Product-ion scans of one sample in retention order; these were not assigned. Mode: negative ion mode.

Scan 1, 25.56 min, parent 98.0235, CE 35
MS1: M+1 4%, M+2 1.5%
98.024/1.00
70.028/0.03
68.994/0.02
59.013/0.01

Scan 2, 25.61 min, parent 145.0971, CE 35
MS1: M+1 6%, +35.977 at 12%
145.097/1.00
128.034/0.11
127.050/0.05
102.055/0.18
101.071/0.08
101.060/0.04
84.044/0.02
83.049/0.03
74.023/0.04
56.994/0.05

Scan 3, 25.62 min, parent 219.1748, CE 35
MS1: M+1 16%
219.175/1.00
204.097/0.02
86.042/0.02
77.059/0.01

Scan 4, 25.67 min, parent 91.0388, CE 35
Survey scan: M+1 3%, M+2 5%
91.039/0.13
89.023/0.19
74.989/0.07
72.992/0.37
71.013/0.18
59.013/1.00
58.005/0.17

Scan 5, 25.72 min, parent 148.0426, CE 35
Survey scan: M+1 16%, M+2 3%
103.495/0.62
91.309/0.74
91.264/1.00
91.190/0.62
67.585/0.63
53.973/0.50
52.791/0.52

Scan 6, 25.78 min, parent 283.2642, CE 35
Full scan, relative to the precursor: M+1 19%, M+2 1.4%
283.330/0.01
283.264/1.00
283.200/0.01
283.141/0.01

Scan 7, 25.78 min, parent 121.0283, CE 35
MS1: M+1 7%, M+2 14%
121.028/1.00
94.992/0.08
94.029/0.07
93.033/0.11
82.078/0.02
79.956/0.04
70.902/0.02
68.043/0.02

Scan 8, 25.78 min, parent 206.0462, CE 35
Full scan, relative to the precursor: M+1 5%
166.053/1.00
166.033/0.02
79.956/0.07

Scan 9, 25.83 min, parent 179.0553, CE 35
179.055/0.43
163.039/0.14
161.045/0.25
151.007/0.08
112.845/0.08
108.933/1.00
90.922/0.54
87.008/0.47
85.028/0.11
67.956/0.07

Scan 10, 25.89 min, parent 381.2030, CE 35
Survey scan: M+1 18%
237.149/0.02
237.124/1.00
193.133/0.07
169.098/0.02
87.044/0.15

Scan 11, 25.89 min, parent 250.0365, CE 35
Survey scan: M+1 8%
166.053/1.00
79.956/0.05

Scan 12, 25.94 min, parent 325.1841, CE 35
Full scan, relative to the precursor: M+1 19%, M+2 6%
325.184/1.00
239.119/0.02
212.108/0.04
183.011/0.07
103.993/0.02
90.988/0.01
82.022/0.01

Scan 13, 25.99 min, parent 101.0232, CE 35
101.023/0.29
99.041/0.04
73.028/0.05
71.013/0.10
60.992/0.57
57.033/0.10
56.995/1.00

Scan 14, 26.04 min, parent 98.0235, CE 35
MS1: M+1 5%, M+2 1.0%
98.023/1.00
70.029/0.03
68.994/0.01
59.013/0.01

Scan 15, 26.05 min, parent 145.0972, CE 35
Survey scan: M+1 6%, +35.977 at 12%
145.097/1.00
128.034/0.10
127.050/0.04
102.055/0.15
101.071/0.08
101.059/0.03
84.044/0.02
83.049/0.02
74.023/0.03
56.995/0.05

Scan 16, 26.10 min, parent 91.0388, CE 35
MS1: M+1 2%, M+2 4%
91.039/0.15
89.023/0.19
74.989/0.07
72.992/0.35
71.013/0.17
59.013/1.00
58.005/0.18

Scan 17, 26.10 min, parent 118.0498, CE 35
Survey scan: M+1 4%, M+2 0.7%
118.050/0.49
74.023/1.00
73.028/0.03
72.008/0.89

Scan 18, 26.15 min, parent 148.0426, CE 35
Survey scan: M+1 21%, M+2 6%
128.947/0.95
113.185/0.96
111.402/1.00
85.924/0.84
85.117/0.88
84.779/0.88

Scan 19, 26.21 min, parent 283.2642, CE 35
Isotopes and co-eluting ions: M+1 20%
283.332/0.01
283.264/1.00
283.212/0.01
283.146/0.01

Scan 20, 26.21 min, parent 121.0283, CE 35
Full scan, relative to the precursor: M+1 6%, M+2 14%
121.028/1.00
115.139/0.03
94.992/0.04
94.029/0.06
93.033/0.12

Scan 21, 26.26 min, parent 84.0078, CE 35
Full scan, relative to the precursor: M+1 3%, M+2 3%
84.008/1.00
78.862/0.82
62.733/0.85

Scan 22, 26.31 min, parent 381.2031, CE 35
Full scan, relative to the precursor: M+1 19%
237.149/0.03
237.124/1.00
193.134/0.04
169.097/0.02
87.044/0.18

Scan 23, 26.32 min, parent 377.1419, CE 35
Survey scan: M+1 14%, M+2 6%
166.053/1.00
79.957/0.04

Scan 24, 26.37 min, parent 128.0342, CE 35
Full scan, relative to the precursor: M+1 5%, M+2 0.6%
128.034/1.00
84.044/0.01
82.029/0.03
68.994/0.01
58.993/0.01

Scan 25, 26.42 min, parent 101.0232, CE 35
101.023/0.24
99.042/0.06
73.028/0.06
71.013/0.07
70.994/0.02
60.992/0.55
57.033/0.12
56.995/1.00

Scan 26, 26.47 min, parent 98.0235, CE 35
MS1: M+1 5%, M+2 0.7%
98.023/1.00
70.029/0.03
68.994/0.01

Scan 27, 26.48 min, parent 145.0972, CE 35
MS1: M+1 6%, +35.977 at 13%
145.097/1.00
128.034/0.12
127.050/0.03
102.055/0.17
101.071/0.07
101.059/0.02
87.007/0.02
83.049/0.03
74.023/0.03
56.994/0.05

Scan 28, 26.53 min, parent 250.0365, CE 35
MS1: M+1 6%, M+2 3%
166.053/1.00
79.956/0.03

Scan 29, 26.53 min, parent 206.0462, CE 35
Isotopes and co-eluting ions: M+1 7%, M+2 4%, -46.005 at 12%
166.075/0.02
166.053/1.00
79.956/0.07

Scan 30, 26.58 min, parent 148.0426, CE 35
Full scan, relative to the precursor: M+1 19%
94.029/1.00
54.103/0.79
52.675/0.85
52.396/0.84
51.694/0.78
51.545/0.92

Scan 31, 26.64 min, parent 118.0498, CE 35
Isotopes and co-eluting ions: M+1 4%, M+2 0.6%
118.050/0.51
74.023/1.00
72.044/0.03
72.008/1.00

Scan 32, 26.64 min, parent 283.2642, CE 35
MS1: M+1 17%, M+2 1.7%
283.316/0.01
283.264/1.00
283.197/0.01
283.143/0.01

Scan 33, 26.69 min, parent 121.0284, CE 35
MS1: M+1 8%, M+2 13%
121.028/1.00
94.992/0.07
94.029/0.07
93.033/0.07
71.013/0.02

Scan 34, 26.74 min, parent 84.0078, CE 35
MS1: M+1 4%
84.008/1.00
74.120/0.98
59.857/0.89
50.616/0.92

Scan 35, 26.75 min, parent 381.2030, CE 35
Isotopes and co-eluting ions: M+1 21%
237.124/1.00
237.099/0.03
193.134/0.06
170.101/0.02
169.098/0.03
87.044/0.14

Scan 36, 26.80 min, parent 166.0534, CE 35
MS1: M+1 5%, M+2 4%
125.096/0.04
82.959/0.06
81.952/1.00
71.012/0.10

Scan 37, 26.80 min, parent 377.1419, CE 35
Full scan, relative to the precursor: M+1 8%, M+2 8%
166.053/1.00
79.956/0.04

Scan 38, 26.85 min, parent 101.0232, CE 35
101.023/0.31
99.041/0.05
88.043/0.02
84.044/0.02
73.028/0.08
71.013/0.05
60.992/0.60
57.033/0.10
56.995/1.00

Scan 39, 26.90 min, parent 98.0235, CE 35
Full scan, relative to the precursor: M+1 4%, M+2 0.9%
98.023/1.00
70.028/0.04
68.994/0.01
60.992/0.01
59.013/0.01

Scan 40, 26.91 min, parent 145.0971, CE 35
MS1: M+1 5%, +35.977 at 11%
145.097/1.00
128.034/0.12
127.050/0.03
102.055/0.19
101.071/0.08
101.060/0.04
83.049/0.03
74.023/0.03
59.013/0.02
56.994/0.05

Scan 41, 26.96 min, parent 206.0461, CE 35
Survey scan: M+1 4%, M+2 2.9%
166.053/1.00
79.956/0.07

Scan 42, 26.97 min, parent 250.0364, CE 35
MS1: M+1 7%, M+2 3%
166.053/1.00

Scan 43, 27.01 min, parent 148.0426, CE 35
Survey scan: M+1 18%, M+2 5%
121.028/1.00
90.702/0.72
76.223/0.78
62.335/0.70
57.756/0.67

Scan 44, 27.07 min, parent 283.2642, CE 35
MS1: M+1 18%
283.315/0.01
283.264/1.00
283.199/0.01
283.136/0.01

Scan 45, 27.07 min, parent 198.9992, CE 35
155.107/0.05
155.070/0.03
146.987/0.17
135.044/0.08
130.992/0.04
128.996/1.00
111.081/0.03
111.045/0.03
68.994/0.22
58.993/0.23

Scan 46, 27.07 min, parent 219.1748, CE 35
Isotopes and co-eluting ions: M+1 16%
219.175/1.00
98.910/0.01
81.942/0.02

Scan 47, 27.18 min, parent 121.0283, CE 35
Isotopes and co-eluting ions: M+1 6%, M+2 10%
121.028/1.00
94.992/0.05
94.029/0.06
93.033/0.07
71.013/0.03

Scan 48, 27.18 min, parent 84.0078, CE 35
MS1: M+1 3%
81.955/0.92
73.267/0.81
70.449/1.00
61.030/0.80
58.997/0.83
52.110/0.61

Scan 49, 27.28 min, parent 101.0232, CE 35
101.023/0.30
99.041/0.03
73.039/0.03
73.028/0.07
71.012/0.07
60.992/0.56
59.013/0.03
58.028/0.02
57.033/0.11
56.995/1.00

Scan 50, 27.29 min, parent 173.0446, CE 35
173.045/0.11
155.946/0.06
154.947/1.00
131.081/0.48
129.103/0.08
129.055/0.13
111.080/0.15
111.044/0.07
98.955/0.06
87.008/0.14

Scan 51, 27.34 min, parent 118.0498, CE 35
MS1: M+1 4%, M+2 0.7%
118.050/0.46
74.023/1.00
72.044/0.03
72.008/0.89

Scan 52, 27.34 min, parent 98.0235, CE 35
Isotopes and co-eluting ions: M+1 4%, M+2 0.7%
98.023/1.00
70.029/0.03
68.994/0.01
60.992/0.01
59.012/0.01

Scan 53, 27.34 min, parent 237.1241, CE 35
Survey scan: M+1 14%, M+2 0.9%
237.124/0.50
193.134/0.08
166.053/1.00
79.956/0.04

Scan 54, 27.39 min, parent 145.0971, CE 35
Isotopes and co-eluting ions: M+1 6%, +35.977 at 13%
145.097/1.00
128.034/0.10
127.050/0.04
102.055/0.17
101.071/0.07
101.060/0.02
84.044/0.02
83.049/0.02
74.023/0.02
56.995/0.06

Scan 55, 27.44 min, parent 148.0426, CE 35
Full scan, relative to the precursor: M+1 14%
121.028/1.00
114.981/0.62
92.995/0.67
83.302/0.63
54.742/0.56
54.212/0.52

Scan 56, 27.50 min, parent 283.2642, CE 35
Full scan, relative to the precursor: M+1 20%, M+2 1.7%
283.330/0.01
283.264/1.00
283.214/0.01
283.128/0.01

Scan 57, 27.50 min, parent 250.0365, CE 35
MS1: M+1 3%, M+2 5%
166.053/1.00
79.956/0.04

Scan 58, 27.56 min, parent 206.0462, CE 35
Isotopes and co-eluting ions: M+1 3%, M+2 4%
166.053/1.00
79.956/0.06

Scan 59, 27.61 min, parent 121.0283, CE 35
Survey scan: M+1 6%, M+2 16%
121.028/1.00
94.992/0.03
94.028/0.06
93.044/0.03
93.033/0.08
83.923/0.02
52.996/0.02

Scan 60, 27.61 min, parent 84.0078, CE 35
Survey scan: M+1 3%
53.899/1.00

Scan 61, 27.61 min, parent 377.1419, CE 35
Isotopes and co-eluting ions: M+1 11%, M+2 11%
166.053/1.00
79.956/0.03

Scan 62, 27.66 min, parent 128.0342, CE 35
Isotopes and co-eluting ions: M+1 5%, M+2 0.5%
128.034/1.00
84.044/0.01
82.029/0.03
68.994/0.01
58.993/0.01

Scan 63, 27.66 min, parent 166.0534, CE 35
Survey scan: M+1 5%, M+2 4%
82.960/0.12
81.952/1.00
71.012/0.11
68.994/0.04

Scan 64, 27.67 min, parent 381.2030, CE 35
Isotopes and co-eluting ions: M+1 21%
237.149/0.02
237.124/1.00
193.134/0.06
87.044/0.16

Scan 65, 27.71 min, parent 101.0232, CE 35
101.023/0.33
99.041/0.06
83.013/0.03
73.028/0.07
71.013/0.08
60.992/0.60
59.013/0.03
57.033/0.07
56.995/1.00

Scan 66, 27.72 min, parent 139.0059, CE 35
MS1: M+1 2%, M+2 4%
139.006/1.00
80.964/0.06
79.956/0.16
73.028/0.02

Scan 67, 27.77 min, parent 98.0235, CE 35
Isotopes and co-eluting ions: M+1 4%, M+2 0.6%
98.023/1.00
70.029/0.03
68.994/0.01
60.992/0.01
59.013/0.01

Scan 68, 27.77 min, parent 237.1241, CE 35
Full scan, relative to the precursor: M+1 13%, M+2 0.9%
237.124/0.45
193.134/0.08
166.053/1.00
79.956/0.04

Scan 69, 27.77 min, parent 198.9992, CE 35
180.942/0.04
155.107/0.04
146.986/0.15
137.096/0.05
135.044/0.08
128.996/1.00
102.912/0.03
86.061/0.02
68.994/0.28
58.993/0.18

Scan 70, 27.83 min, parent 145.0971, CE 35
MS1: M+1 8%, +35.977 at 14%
145.097/1.00
128.034/0.10
127.050/0.03
102.055/0.16
101.071/0.07
101.060/0.03
84.044/0.03
83.049/0.03
74.023/0.03
56.995/0.07

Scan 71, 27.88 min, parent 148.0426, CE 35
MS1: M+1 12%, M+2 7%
121.029/0.96
111.564/0.91
68.845/0.93
64.417/0.99
56.977/0.88
53.843/1.00
51.207/0.78

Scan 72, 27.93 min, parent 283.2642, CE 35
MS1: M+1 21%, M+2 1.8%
283.331/0.01
283.264/1.00
283.212/0.01
283.201/0.01
283.136/0.01

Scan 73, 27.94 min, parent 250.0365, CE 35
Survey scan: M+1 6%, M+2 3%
166.053/1.00
79.956/0.02

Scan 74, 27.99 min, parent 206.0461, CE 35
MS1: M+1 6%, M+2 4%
166.053/1.00
79.956/0.07

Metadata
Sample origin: Saccharomyces cerevisiae
MS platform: Thermo Q Exactive Orbitrap
Material: yeast cells
Medium: yeast Synthetic Complete Medium
Extract: 80% methanol
Genotype: histone H3 H113N mutant
Dataset: A pathogenic role for histone H3 copper reductase activity in a yeast model of Friedreich’s Ataxia
Repository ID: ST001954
